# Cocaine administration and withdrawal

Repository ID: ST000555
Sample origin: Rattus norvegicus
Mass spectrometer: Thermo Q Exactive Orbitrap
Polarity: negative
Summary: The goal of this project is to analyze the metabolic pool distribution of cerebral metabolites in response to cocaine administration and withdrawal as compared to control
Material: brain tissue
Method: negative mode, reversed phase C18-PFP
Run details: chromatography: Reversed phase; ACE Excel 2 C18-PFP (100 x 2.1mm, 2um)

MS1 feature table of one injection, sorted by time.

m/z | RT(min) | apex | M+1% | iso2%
319.0 | 0.59 | 6.5e3 | - | -
558.1 | 0.59 | 6.5e3 | - | -
175.1 | 0.59 | 3.6e4 | - | -
573.7 | 0.59 | 3.5e4 | - | -
593.1 | 0.59 | 2.7e4 | - | -
636.6 | 0.59 | 2.2e4 | - | -
812.7 | 0.59 | 1.9e4 | - | -
735.7 | 0.59 | 1.6e4 | - | -
693.7 | 0.59 | 1.6e4 | - | -
634.0 | 0.59 | 1.5e4 | - | -
507.7 | 0.59 | 1.4e4 | - | -
691.6 | 0.59 | 1.2e4 | - | -
868.6 | 0.59 | 8.4e3 | - | -
155.1 | 0.59 | 6.9e3 | - | -
250.1 | 0.59 | 6.4e3 | - | -
757.9 | 0.60 | 3.3e4 | - | -
855.7 | 0.60 | 3.2e4 | 67 | -
311.9 | 0.60 | 3.1e4 | - | -
574.7 | 0.60 | 2.7e4 | - | -
355.8 | 0.60 | 2.3e4 | - | -
678.9 | 0.60 | 2.0e4 | - | -
953.9 | 0.60 | 1.7e4 | - | -
550.0 | 0.60 | 1.7e4 | - | -
482.9 | 0.60 | 1.7e4 | - | -
518.2 | 0.60 | 1.5e4 | - | -
789.9 | 0.60 | 1.3e4 | - | -
950.8 | 0.60 | 1.1e4 | - | -
861.9 | 0.60 | 8.8e3 | - | -
451.9 | 0.60 | 8.1e3 | - | -
387.9 | 0.60 | 7.5e3 | - | -
885.8 | 0.61 | 3.7e4 | - | -
604.0 | 0.61 | 3.7e4 | - | -
844.0 | 0.61 | 3.5e4 | - | -
659.9 | 0.61 | 3.3e4 | - | -
463.1 | 0.61 | 3.3e4 | - | -
658.9 | 0.61 | 3.2e4 | - | -
937.8 | 0.61 | 3.1e4 | 80 | -
567.2 | 0.61 | 2.9e4 | - | -
842.8 | 0.61 | 2.9e4 | - | -
567.9 | 0.61 | 2.8e4 | - | -
378.9 | 0.61 | 2.7e4 | - | -
941.8 | 0.61 | 2.6e4 | - | -
801.9 | 0.61 | 2.5e4 | - | -
983.8 | 0.61 | 2.5e4 | 61 | -
613.7 | 0.61 | 2.4e4 | - | -
797.1 | 0.61 | 2.2e4 | - | -
862.8 | 0.61 | 2.0e4 | 81 | -
723.0 | 0.61 | 1.9e4 | - | -
960.8 | 0.61 | 1.8e4 | - | -
721.9 | 0.61 | 1.6e4 | - | -
853.8 | 0.61 | 1.6e4 | - | -
997.6 | 0.61 | 1.4e4 | - | -
754.3 | 0.61 | 1.1e4 | - | -
742.0 | 0.61 | 9.5e3 | - | -
819.0 | 0.61 | 8.9e3 | - | -
85.0 | 0.61 | 8.6e3 | - | -
674.8 | 0.61 | 8.5e3 | - | -
107.1 | 0.61 | 6.4e3 | - | -
474.0 | 0.61 | 6.3e3 | - | -
946.0 | 0.61 | 6.2e3 | - | -
505.9 | 0.61 | 3.7e4 | - | -
799.8 | 0.61 | 3.7e4 | 76 | -
836.0 | 0.61 | 3.6e4 | - | -
516.0 | 0.61 | 3.3e4 | - | -
666.9 | 0.61 | 3.2e4 | - | -
477.9 | 0.61 | 3.1e4 | - | -
160.1 | 0.61 | 2.8e4 | - | -
971.1 | 0.61 | 2.6e4 | - | -
483.3 | 0.61 | 2.6e4 | - | -
257.1 | 0.61 | 2.5e4 | - | -
515.3 | 0.61 | 2.3e4 | - | -
193.1 | 0.61 | 2.1e4 | - | -
353.0 | 0.61 | 2.0e4 | - | -
148.1 | 0.61 | 1.9e4 | - | -
694.9 | 0.61 | 1.6e4 | - | -
982.8 | 0.61 | 1.5e4 | - | -
701.8 | 0.61 | 1.5e4 | - | -
390.2 | 0.61 | 1.4e4 | - | -
732.9 | 0.61 | 1.2e4 | - | -
233.1 | 0.61 | 1.2e4 | - | -
316.0 | 0.61 | 1.2e4 | - | -
991.1 | 0.61 | 1.1e4 | - | -
755.9 | 0.61 | 1.1e4 | - | -
626.1 | 0.61 | 9.9e3 | - | -
934.8 | 0.61 | 7.9e3 | - | -
538.2 | 0.61 | 7.4e3 | - | -
920.0 | 0.61 | 7.4e3 | - | -
632.2 | 0.61 | 7.2e3 | - | -
541.9 | 0.62 | 3.7e4 | - | -
850.0 | 0.62 | 2.6e4 | - | -
731.0 | 0.62 | 2.4e4 | - | -
839.8 | 0.62 | 2.4e4 | - | -
618.8 | 0.62 | 2.0e4 | - | -
182.1 | 0.62 | 1.5e4 | - | -
295.0 | 0.62 | 1.5e4 | - | -
873.8 | 0.62 | 1.2e4 | - | -
491.0 | 0.62 | 8.5e3 | - | -
176.0 | 0.62 | 6.4e3 | - | -
641.9 | 0.63 | 9.0e3 | - | -
355.1 | 0.63 | 2.3e4 | - | -
